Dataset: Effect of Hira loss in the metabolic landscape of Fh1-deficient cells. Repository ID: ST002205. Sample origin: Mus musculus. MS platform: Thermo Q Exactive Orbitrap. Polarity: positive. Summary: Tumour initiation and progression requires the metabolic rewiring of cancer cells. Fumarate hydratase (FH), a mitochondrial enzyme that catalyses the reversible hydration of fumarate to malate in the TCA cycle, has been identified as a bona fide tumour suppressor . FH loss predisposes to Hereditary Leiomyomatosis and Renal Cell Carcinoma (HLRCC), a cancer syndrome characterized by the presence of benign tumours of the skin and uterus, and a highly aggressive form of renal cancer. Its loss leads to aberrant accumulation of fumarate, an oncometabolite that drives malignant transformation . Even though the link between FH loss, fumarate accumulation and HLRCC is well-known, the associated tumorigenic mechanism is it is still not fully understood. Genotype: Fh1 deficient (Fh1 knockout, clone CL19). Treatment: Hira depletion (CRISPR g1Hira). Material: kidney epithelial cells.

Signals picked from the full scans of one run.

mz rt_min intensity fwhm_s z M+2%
139.050 4.92 1.0e6 37 - -
199.105 4.92 9.3e5 14 - -
132.081 4.92 4.9e5 16 - -
205.087 4.92 4.2e5 13 - -
275.103 4.94 3.0e5 34 - -
130.065 4.94 2.8e5 19 - -
224.112 4.94 2.3e5 19 - -
170.060 4.94 2.2e5 12 - -
410.191 4.94 2.2e5 11 - -
139.073 4.96 2.8e5 8 - -
165.102 4.96 2.5e5 26 - -
486.280 5.00 4.2e5 49 1 -
157.061 5.00 2.9e5 32 - -
686.200 5.00 2.2e5 14 - -
228.097 5.02 6.9e5 25 - -
98.983 5.02 4.2e5 16 - -
383.203 5.02 2.3e5 42 - -
188.092 5.02 2.2e5 33 - -
294.133 5.02 2.1e5 36 - -
258.108 5.04 3.3e5 25 - -
161.092 5.04 3.2e5 58 - -
405.199 5.06 4.1e5 64 - -
257.124 5.09 3.4e5 27 - -
204.134 5.13 7.2e5 27 - -
112.050 5.17 8.0e5 15 - -
129.102 5.17 3.2e5 40 - -
206.140 5.17 2.3e5 62 - -
455.180 5.19 1.0e6 15 1 -
476.225 5.19 6.2e5 16 - -
425.177 5.19 4.2e5 56 - -
140.011 5.19 3.5e5 43 - -
183.078 5.19 2.9e5 51 - -
194.048 5.19 2.4e5 25 - -
109.076 5.21 2.9e5 42 - -
405.172 5.21 2.2e5 33 - -
315.158 5.23 2.1e6 50 - -
265.138 5.23 3.3e5 16 - -
88.112 5.23 2.8e5 55 - -
98.983 5.25 4.3e5 28 - -
182.048 5.25 4.3e5 18 - -
172.097 5.25 2.4e5 43 - -
79.021 5.27 1.7e6 20 - -
204.087 5.27 4.5e5 20 - -
151.032 5.27 2.4e5 7 - -
183.101 5.27 2.2e5 16 - -
275.258 5.27 2.1e5 27 - -
88.076 5.29 1.7e6 35 - -
344.034 5.29 4.1e5 71 - -
359.184 5.31 3.4e5 14 - -
316.162 5.33 2.6e5 42 - -
195.123 5.35 4.3e5 63 - -
332.999 5.35 4.0e5 46 - -
198.113 5.35 3.8e5 60 - -
89.071 5.35 2.7e5 20 - -
149.071 5.35 2.1e5 13 - -
684.201 5.37 4.3e5 163 - -
230.140 5.37 3.6e5 37 - -
144.065 5.37 2.5e5 47 - -
166.107 5.39 8.2e5 14 - -
130.159 5.39 7.3e5 22 - -
118.081 5.39 6.3e5 17 - -
203.139 5.39 5.5e5 21 - -
332.185 5.39 5.0e5 67 - -
232.117 5.39 3.9e5 90 - -
195.088 5.41 7.1e5 76 - -
118.082 5.41 5.4e5 6 - -
227.114 5.41 3.7e5 22 - -
127.086 5.41 3.0e5 96 - -
324.144 5.41 2.2e5 15 - -
212.117 5.43 3.0e5 25 - -
448.080 5.43 2.9e5 27 - -
239.148 5.43 2.5e5 7 - -
261.144 5.45 2.6e5 26 - -
330.177 5.45 2.3e5 29 - -
212.081 5.47 8.0e5 133 - -
294.181 5.47 2.3e5 18 - -
344.170 5.47 2.1e5 8 - -
253.179 5.47 2.1e5 76 - -
79.021 5.48 2.1e6 14 - -
166.072 5.48 7.4e5 16 - -
760.582 5.48 4.0e5 24 1 -
358.233 5.48 2.2e5 19 - -
502.302 5.48 2.1e5 8 - -
118.082 5.50 1.4e6 10 - -
118.079 5.50 2.9e5 10 - -
171.116 5.50 2.8e5 7 - -
420.168 5.50 2.7e5 15 - -
550.231 5.50 2.2e5 10 - -
356.217 5.52 1.1e6 21 - -
505.221 5.52 7.9e5 22 1 -
280.121 5.52 5.5e5 28 - -
394.189 5.52 5.5e5 33 - -
126.131 5.52 3.5e5 7 - -
135.101 5.52 2.1e5 29 - -
116.071 5.54 2.2e6 8 - -
422.184 5.54 9.2e5 26 - -
430.254 5.54 5.0e5 19 1 -
118.093 5.56 3.4e5 19 - -
126.141 5.56 3.0e5 12 - -
119.092 5.56 3.0e5 16 - -
